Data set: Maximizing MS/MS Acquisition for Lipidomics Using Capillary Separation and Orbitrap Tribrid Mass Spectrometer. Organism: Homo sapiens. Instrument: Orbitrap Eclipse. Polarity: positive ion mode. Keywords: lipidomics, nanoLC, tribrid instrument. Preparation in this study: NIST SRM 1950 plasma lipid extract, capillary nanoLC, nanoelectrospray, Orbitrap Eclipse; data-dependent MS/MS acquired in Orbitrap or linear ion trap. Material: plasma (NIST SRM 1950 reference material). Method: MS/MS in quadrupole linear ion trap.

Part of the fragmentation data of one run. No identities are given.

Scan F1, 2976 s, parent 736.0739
74.020:8 88.069:18 102.045:100 312.944:4 383.699:5 425.893:4 441.750:7 468.087:5 485.753:4 509.541:7 509.966:5 512.970:6 524.943:12 552.061:12 584.055:7 657.940:7

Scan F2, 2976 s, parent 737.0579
73.937:15 88.073:21 102.077:100 296.313:7 356.685:11 383.830:9 400.802:11 425.773:8 426.944:24 441.670:8 467.966:12 468.906:32 483.767:14 495.359:8 510.917:38 524.702:8 525.693:18 526.192:15 539.812:8 550.629:8 552.983:70 553.383:12 584.803:9 617.007:9 619.764:8 620.271:10 659.195:8 719.286:9

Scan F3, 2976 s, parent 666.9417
97.131:5 135.059:4 147.034:9 149.067:5 161.106:12 189.218:5 259.157:5 369.392:100 458.775:6 514.741:5 515.804:7 542.871:11 624.839:4 625.234:5

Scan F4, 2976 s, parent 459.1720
56.995:11 73.043:35 73.947:11 88.091:17 90.998:24 95.102:10 102.020:42 149.001:15 149.870:32 158.997:27 167.026:45 167.871:13 220.928:27 222.222:14 224.998:100 226.065:77 238.986:60 240.043:56 246.045:10 281.122:13 281.832:14 295.145:11 296.228:53 299.059:51 300.059:77 370.020:14 383.356:40 404.183:10

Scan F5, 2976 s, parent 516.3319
85.091:6 89.076:5 102.103:100 119.070:9 327.182:7 355.102:5

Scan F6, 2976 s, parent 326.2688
58.928:60 70.932:6 85.117:11 88.051:21 88.990:12 117.134:8 121.157:19 165.180:4 183.048:12 228.090:4 242.013:100 280.104:7 284.134:9 309.029:8

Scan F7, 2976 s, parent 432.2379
69.083:13 74.093:12 81.068:11 88.118:29 88.964:13 90.990:17 99.021:28 101.869:11 104.032:7 111.040:9 128.878:8 133.027:19 135.121:100 150.989:10 167.112:12 245.195:7 271.190:8 281.160:12 282.193:7 336.804:7 344.159:21 345.871:9 358.111:8 358.760:7 361.914:13 397.227:18 414.079:13 415.160:19

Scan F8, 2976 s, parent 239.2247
57.035:35 58.908:12 67.002:6 68.987:8 73.007:30 80.949:10 83.054:8 89.115:37 91.060:68 95.094:12 97.099:15 99.137:4 102.108:73 104.939:36 109.074:13 119.030:7 133.166:15 136.968:11 148.934:7 150.948:13 160.963:7 163.034:14 165.122:7 168.012:6 179.181:14 193.120:6 210.930:5 221.086:100

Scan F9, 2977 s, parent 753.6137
184.116:100 185.043:31 185.978:14 570.518:5

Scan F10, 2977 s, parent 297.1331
57.015:29 69.076:12 70.982:15 73.036:26 75.064:10 79.025:4 83.095:11 85.074:10 91.032:26 93.122:17 95.055:10 97.038:11 99.051:5 111.047:8 121.118:5 125.121:4 135.001:5 225.077:37 226.043:18 226.945:100 228.852:11 229.164:8 280.726:5 281.090:6 282.966:13

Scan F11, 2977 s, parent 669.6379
85.060:12 88.110:15 102.129:15 135.140:12 146.995:17 174.955:22 176.214:12 179.082:9 183.967:9 188.974:9 191.178:9 197.155:9 203.253:11 246.166:15 257.078:15 259.077:10 335.083:9 369.325:71 370.426:100 370.862:14 371.450:23 372.039:12 496.071:9 503.669:9 571.641:9 578.847:12 598.790:18 651.692:29

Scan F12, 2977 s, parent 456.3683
59.069:31 59.988:25 74.093:100 85.107:32 88.105:30 100.066:17 100.969:17 117.125:21 122.962:11 126.037:15 131.105:14 165.153:11 167.096:12 174.112:11 185.084:11 204.071:13 232.191:36 249.221:29 253.277:10 257.130:11 267.207:14 276.218:12 293.187:12 357.196:14 408.247:33 412.306:11 438.466:25 439.264:10

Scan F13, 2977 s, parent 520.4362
85.020:5 86.075:4 102.107:100 104.073:25 184.063:50 222.978:4 264.257:11 299.232:4 502.351:5

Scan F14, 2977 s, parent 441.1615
58.982:28 59.957:5 88.093:100 99.057:36 100.018:10 155.048:5 353.063:11 353.425:7 356.928:8 358.012:12 371.268:6 371.759:31 385.847:5 390.376:4 399.740:10 424.447:5

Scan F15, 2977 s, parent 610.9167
72.979:11 90.996:6 166.947:5 221.058:7 221.958:5 225.022:5 238.270:4 238.952:10 239.929:5 284.785:10 285.155:8 285.841:5 286.146:10 298.717:4 299.131:13 300.162:11 339.128:5 355.104:38 356.077:100 358.695:5 384.768:8 400.914:8 468.788:14 483.754:6 510.893:12 514.833:11

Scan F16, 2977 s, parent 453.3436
80.984:4 100.104:11 102.075:92 119.041:4 123.003:5 143.054:10 144.902:11 204.203:5 209.106:16 210.073:27 226.014:7 228.964:7 236.148:4 239.074:13 285.187:5 326.357:11 336.240:19 350.006:6 366.268:7 383.361:5 383.783:5 393.269:5 417.135:5 435.259:100 436.286:9

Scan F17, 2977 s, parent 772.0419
72.977:18 122.963:5 149.000:32 167.072:21 184.031:14 221.114:70 225.071:65 226.819:7 239.039:100 280.910:7 295.068:85 298.932:38 299.251:33 352.774:6 355.015:10 369.323:29 380.883:6 422.763:20 464.842:8 487.116:8 506.900:21 510.915:10 538.732:7 539.046:8 575.024:7 631.805:6 681.469:14 712.145:18

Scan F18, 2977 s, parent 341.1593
56.990:6 71.040:13 73.093:28 74.073:11 74.877:7 81.039:7 83.071:5 84.992:16 87.079:5 90.985:100 92.032:42 92.976:5 99.066:44 100.049:28 102.085:20 155.090:5 158.130:5 164.992:5 187.135:5 223.066:11 254.050:8 270.015:9 296.035:6 310.218:4 324.118:5 325.210:6 325.842:15 326.167:9

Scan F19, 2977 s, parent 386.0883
73.016:15 74.057:22 88.041:4 91.083:10 99.013:5 149.028:20 149.987:8 166.911:4 168.044:9 221.021:23 222.125:34 224.932:30 225.233:22 225.978:64 227.030:9 228.097:11 238.890:10 239.217:6 239.996:22 282.026:5 296.114:15 299.185:6 300.072:17 327.074:14 357.782:100

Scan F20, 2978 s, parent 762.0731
72.941:10 88.049:29 102.102:100 184.055:63 185.082:10 186.078:13 225.078:12 239.169:10 298.994:16 299.324:7 300.072:15 301.043:29 302.031:19 342.944:11 357.088:15 359.111:11 360.965:13 412.473:9 414.965:10 416.812:11 417.285:8 432.085:8 433.076:18 467.819:8 504.979:10 507.135:15 509.801:10 510.526:8

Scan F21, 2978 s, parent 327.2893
54.990:4 57.072:10 58.954:8 71.003:9 89.023:4 95.102:8 99.028:100 102.076:5 109.107:9 113.124:5 121.115:4 123.117:5 147.090:5 152.036:6 153.066:17 171.218:7 175.009:17 227.903:4 229.129:11 232.950:35 242.969:16 250.850:11 251.162:14 309.249:6

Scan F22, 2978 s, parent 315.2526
57.028:37 69.067:13 71.029:32 81.003:40 88.100:12 91.087:79 92.099:42 92.999:23 95.120:12 99.042:10 101.064:10 105.018:10 107.076:10 110.987:22 121.089:50 139.107:100 149.031:51 149.939:19 150.947:15 159.084:19 185.138:22 186.971:17 203.141:86 225.045:30 226.142:63 227.099:11 241.020:9 255.220:9

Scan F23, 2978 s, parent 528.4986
88.117:5 102.077:100 103.122:36 104.141:35 183.997:43 511.440:21

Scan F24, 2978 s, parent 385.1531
72.980:34 74.029:20 91.107:27 92.970:20 98.959:26 149.023:25 150.941:20 167.048:25 169.027:13 195.059:11 220.962:10 222.038:13 223.123:57 225.066:67 225.893:36 227.032:100 228.978:30 239.028:38 241.021:60 243.193:11 245.924:17 283.067:14 297.017:30 298.233:43 299.007:23 301.027:27 327.169:13 359.128:16

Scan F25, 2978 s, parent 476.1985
89.063:18 102.114:18 142.005:100 149.018:30 167.090:46 169.098:30 221.922:22 223.079:44 224.002:20 225.064:21 226.042:64 226.897:42 227.922:20 239.009:23 240.116:33 240.876:23 241.244:37 242.091:64 284.181:36 284.808:30 297.159:20 298.246:37 300.002:22 301.107:48 301.918:36 370.215:17 372.152:98 403.131:17

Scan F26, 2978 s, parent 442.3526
57.003:8 59.022:25 59.942:8 88.093:100 98.999:57 100.037:19 102.111:36 115.089:5 117.038:8 175.186:6 216.998:5 242.123:4 315.211:5 352.241:5 353.079:19 356.924:10 372.840:5 382.369:5 424.136:6 425.110:5

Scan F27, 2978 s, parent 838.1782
102.079:100 103.034:9 184.112:95 357.301:15 384.846:8 395.027:9 395.959:7 401.344:8 441.486:10 441.966:10 525.951:27 533.097:11 539.939:8 551.810:17 552.958:30 566.243:10 576.098:19 581.445:7 584.010:11 584.782:15 585.115:14 608.091:15 620.079:23 649.572:7 689.840:10 738.063:10 764.429:8 767.345:7

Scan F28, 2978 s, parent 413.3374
56.955:84 58.949:49 73.989:24 84.121:19 87.017:34 87.970:25 101.070:69 109.056:22 111.022:65 117.035:31 120.925:25 128.954:100 138.072:23 141.954:29 185.101:20 190.984:21 221.206:40 242.214:22 277.074:29 279.216:39 312.156:44 312.980:24 323.834:20 335.021:19 356.323:22 357.667:56 358.007:38 385.723:22

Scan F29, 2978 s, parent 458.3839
80.982:5 88.095:100 89.090:9 100.861:4 102.024:54 109.038:6 120.954:7 123.071:9 127.153:46 132.943:6 142.071:10 150.906:5 167.096:6 171.216:16 180.794:23 184.144:5 203.091:31 208.879:5 217.106:10 308.293:26 308.721:7 315.021:9 327.011:5 347.158:4 349.304:6 359.054:6 370.157:6 416.461:6

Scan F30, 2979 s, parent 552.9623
149.012:13 221.081:25 222.125:9 223.170:22 225.054:19 227.139:12 239.111:30 239.949:6 241.078:27 295.204:7 297.108:12 299.057:12 300.960:12 354.789:6 355.165:4 356.053:8 356.953:8 369.085:5 371.090:14 382.672:6 383.037:6 383.760:100 425.051:11 425.748:44 426.070:19 467.900:48 509.954:18

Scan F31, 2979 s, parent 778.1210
88.009:17 102.141:51 358.875:14 385.852:13 386.935:17 401.661:13 402.663:11 427.841:16 432.688:9 443.818:19 469.798:7 470.820:36 483.144:7 485.875:23 486.903:11 497.818:7 512.821:100 515.727:7 516.808:14 517.183:8 527.852:8 528.873:15 545.037:38 554.048:17 580.974:31 607.674:9 718.070:31 718.605:8

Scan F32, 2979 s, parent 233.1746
54.913:27 56.926:100 58.903:46 71.066:24 81.082:26 82.970:21 93.098:16 95.028:19 97.059:25 104.937:34 109.136:26 117.082:14 121.147:20 122.969:19 131.052:17 135.001:18 144.961:22 149.026:24 151.032:12 159.107:39 163.207:35 175.161:20 177.032:90 187.164:39 191.098:51 196.996:23 205.121:13 215.094:40

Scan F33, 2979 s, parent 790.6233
86.093:7 142.081:4 169.182:4 184.044:100 185.047:17 185.990:20 202.193:5 309.260:4 519.397:6 577.523:5 731.454:6

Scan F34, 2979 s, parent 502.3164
88.035:100 102.101:9 202.090:4

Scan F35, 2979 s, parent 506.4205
88.029:100 102.138:18 184.211:5

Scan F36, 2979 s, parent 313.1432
54.906:91 55.901:27 56.943:34 71.005:23 73.011:9 80.998:66 82.026:25 88.042:9 91.069:72 91.948:56 93.083:26 94.984:11 97.117:25 101.016:9 105.033:14 121.057:44 139.097:83 148.947:66 149.955:39 151.038:34 159.104:14 185.096:32 186.900:9 203.134:69 224.927:25 225.260:23 226.010:100 226.996:19

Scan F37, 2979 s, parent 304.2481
68.981:28 80.995:5 88.045:6 99.011:21 111.122:100 113.037:13 117.126:4 121.021:5 215.150:14

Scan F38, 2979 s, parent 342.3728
54.973:7 57.019:42 69.090:13 71.073:31 73.014:21 73.974:12 85.087:24 91.009:24 92.085:5 97.134:11 99.006:100 100.077:31 122.125:4 124.899:5 157.034:8 167.137:7 182.057:4 186.046:5 192.211:5 193.226:6 211.942:10 222.132:6 226.030:7 249.199:5 270.102:6 282.071:5 307.176:6 324.176:13

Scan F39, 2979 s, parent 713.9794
354.907:20 382.779:100 397.671:25 398.764:23 423.730:14 424.409:20 424.829:53 439.667:35 440.980:22 466.770:55 467.263:19 470.778:16 481.963:32 508.794:95 509.168:39 512.868:91 513.795:17 519.737:16 534.978:12 540.862:75 545.926:16 555.289:11 561.961:16 562.860:17 576.947:80 589.906:15 603.918:39 604.263:15

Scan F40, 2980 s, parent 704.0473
73.890:15 111.079:17 184.022:100 184.845:15 185.232:15 212.815:17 342.807:15 398.060:20 399.808:29 410.798:23 413.222:17 426.662:24 428.364:25 430.426:26 441.878:20 483.773:43 495.551:16 510.960:54 525.127:26 525.677:27 537.772:15 538.086:15 538.590:18 541.159:19 552.773:41 553.156:50 619.795:29 620.714:24

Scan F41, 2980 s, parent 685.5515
91.082:6 221.083:8 225.142:11 239.187:6 342.906:4 355.029:10 356.013:10 358.859:15 360.023:13 429.945:8 570.601:100 582.818:5

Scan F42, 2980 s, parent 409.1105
88.096:4 101.036:9 102.066:5 228.974:100 230.862:6 246.775:5 265.120:4 270.985:67 352.692:7 380.695:9 391.017:5

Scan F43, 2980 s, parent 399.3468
56.898:20 70.938:13 72.063:4 83.008:9 85.038:9 88.043:100 89.024:6 100.965:8 102.119:21 111.139:9 122.946:5 129.011:9 143.033:5 147.131:9 148.995:7 165.160:10 193.080:6 199.045:14 200.020:5 221.147:13 239.057:5 249.139:29 267.128:18 277.144:17 295.077:10 356.905:22 358.732:23 372.724:34

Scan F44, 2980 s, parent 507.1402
56.944:7 88.013:35 89.081:19 104.059:10 123.058:100 124.141:13 143.982:10 184.022:15 242.990:8 353.665:42 354.031:26 366.885:8 380.849:11 381.425:35 381.803:71 395.148:7 398.239:8 403.942:8 412.153:20 421.743:7 423.732:17 424.048:10 429.074:8 454.535:7 458.215:15 485.101:12 490.089:8 490.867:7

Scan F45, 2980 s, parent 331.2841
54.948:6 68.908:10 73.050:5 81.038:11 82.979:8 85.006:13 91.102:17 92.054:12 95.070:13 96.978:5 98.942:100 102.126:6 108.128:5 109.076:7 111.077:4 121.054:6 123.087:5 137.063:6 149.057:12 150.038:6 176.926:9 202.011:5 223.947:6 229.019:45 242.047:9 271.105:42 313.321:13

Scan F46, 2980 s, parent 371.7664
73.010:6 91.026:7 286.027:10 355.987:9 357.748:100

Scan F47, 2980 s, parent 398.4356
56.895:25 58.989:7 71.041:12 81.036:5 85.075:18 86.062:8 87.008:6 88.106:11 97.089:5 102.111:34 123.131:4 340.116:5 349.356:5 354.704:100 355.675:7 356.038:6 356.938:68 357.426:9 363.125:5 368.804:7 369.761:5 370.941:76 371.283:15 371.820:5 374.731:7 380.208:8

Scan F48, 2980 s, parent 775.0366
184.097:10 225.045:12 314.281:51 315.042:19 315.381:66 355.862:18 399.310:16 399.728:13 425.850:54 440.718:38 467.833:37 468.341:13 482.829:27 508.918:15 509.879:100 513.950:46 514.847:14 521.044:9 525.977:9 541.933:69 551.779:12 563.007:9 576.995:10 578.028:43 590.887:14 591.896:17 604.954:47 714.980:45

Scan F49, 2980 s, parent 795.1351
81.045:10 103.058:77 123.094:29 179.015:19 184.101:60 251.871:9 351.332:11 398.712:11 424.864:16 439.526:9 460.043:18 467.571:23 482.814:38 497.712:15 509.159:27 509.769:34 512.147:9 545.866:10 546.884:10 549.615:9 551.011:30 551.961:100 557.060:25 573.922:17 584.014:35 695.955:11 717.645:19 723.817:11

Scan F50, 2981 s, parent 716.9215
357.847:13 384.684:21 385.791:54 398.791:13 400.820:18 401.698:13 411.851:14 424.879:12 426.203:13 426.896:19 427.784:62 441.880:15 442.728:23 468.924:12 469.866:57 483.700:22 484.985:23 511.156:16 511.886:100 515.927:35 522.830:28 538.033:15 543.937:38 564.919:26 565.931:24 579.961:49 592.857:28 606.882:27

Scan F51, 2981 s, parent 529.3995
102.104:100 103.136:21 104.111:49 144.916:4 184.072:62 511.341:8 529.406:58
